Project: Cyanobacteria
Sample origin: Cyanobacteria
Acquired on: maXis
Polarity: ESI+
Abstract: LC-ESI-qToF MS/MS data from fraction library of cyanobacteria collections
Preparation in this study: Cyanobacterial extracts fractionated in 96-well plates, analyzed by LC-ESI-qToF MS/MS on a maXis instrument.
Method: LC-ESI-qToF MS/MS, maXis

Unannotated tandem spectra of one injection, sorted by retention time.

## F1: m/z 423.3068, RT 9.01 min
major: 423.3065
moderate: 421.3286
minor: 161.1269; 203.1783; 205.1946; 230.0372; 231.1796; 239.1385; 241.0632; 283.2303; 288.9236; 317.1627; 333.1360; 366.1434; 381.2278; 386.7227; 420.2141; 420.2878

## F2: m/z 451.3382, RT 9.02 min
major: 451.3379
moderate: 163.1465; 383.3096
minor: 179.0668; 179.1072; 180.0714; 211.1240; 245.1033; 287.1343; 291.1887; 329.1811; 381.3047; 386.2688; 403.2715; 431.2125; 433.3228; 448.7661; 449.2666

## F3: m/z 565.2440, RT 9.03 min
major: 565.2447
moderate: 395.2131; 420.2238; 452.2202; 453.2222; 492.2134; 493.2586; 494.2691; 503.2444; 504.2446; 521.2567; 522.2612; 537.2482; 538.2531; 563.3989
minor: 347.2413; 422.2371; 505.2476

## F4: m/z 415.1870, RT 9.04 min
major: 172.1155; 415.1850
moderate: 105.0719; 116.0517; 121.9686; 135.1171; 136.0812; 162.9702; 173.1162; 199.1475; 228.1816; 365.1806; 370.9346; 396.3632; 398.3706; 413.2221; 413.2750; 413.3104

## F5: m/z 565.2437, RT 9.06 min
major: 503.2458; 565.2445
moderate: 395.2119; 420.2308; 421.2315; 452.2187; 460.2393; 462.2381; 463.1782; 492.2092; 493.2576; 504.2469; 505.2271; 521.2542; 522.2659; 537.2487; 538.2539; 563.3998

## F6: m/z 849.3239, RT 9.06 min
major: 172.1140; 455.1280; 456.1264; 457.1227
moderate: 116.0504; 156.1389; 307.1081; 352.1092; 353.1067; 354.1053; 395.1627; 451.3354; 458.1291; 459.1303; 471.1036; 473.1006; 475.0997; 849.3220

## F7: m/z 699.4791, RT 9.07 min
major: 699.4781
moderate: 207.0951; 226.9498; 252.1359; 281.1364; 294.9402; 308.1797; 309.2463; 372.2739; 373.1884; 415.1969; 430.9104; 467.2252; 473.7697; 503.6000; 637.3730; 687.4238; 696.5942

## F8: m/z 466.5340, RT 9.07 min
major: 466.5341
moderate: 116.9485; 148.1600; 161.0906; 173.0768; 195.1016; 199.1393; 228.9550; 271.2635; 309.2043; 338.3072; 367.1941; 370.2108; 395.2430; 435.2395; 463.7766; 464.2916; 464.3859

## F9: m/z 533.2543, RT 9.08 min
major: 460.2201; 533.2535
moderate: 179.0794; 195.0015; 207.1037; 227.1217; 236.9681; 324.1670; 420.1510; 459.2122; 461.2621; 469.8098; 474.2376; 506.2531; 507.2766; 508.2421; 531.3502; 531.3860

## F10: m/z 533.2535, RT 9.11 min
major: 533.2528
moderate: 205.1889; 342.2019; 430.3079; 431.2225; 445.2461; 447.2165; 452.2384; 460.2280; 461.2279; 461.2669; 464.2610; 473.2263; 474.2367; 496.3812; 505.2545; 507.2752; 530.4121

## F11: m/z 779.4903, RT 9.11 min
major: 301.0950; 469.2719; 762.4775; 779.4908
moderate: 135.1217; 201.0421; 388.2035; 423.0929; 429.1663; 438.4669; 527.2781; 528.2853; 529.2780; 541.2972; 612.4133; 728.2646; 761.4908; 777.4702

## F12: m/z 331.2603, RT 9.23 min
major: 331.2590
moderate: 206.1025; 208.9812; 235.0116; 239.2285; 251.0973; 251.9969; 261.1330; 272.2874; 308.2532; 327.2256; 329.0826; 329.1382; 329.2249
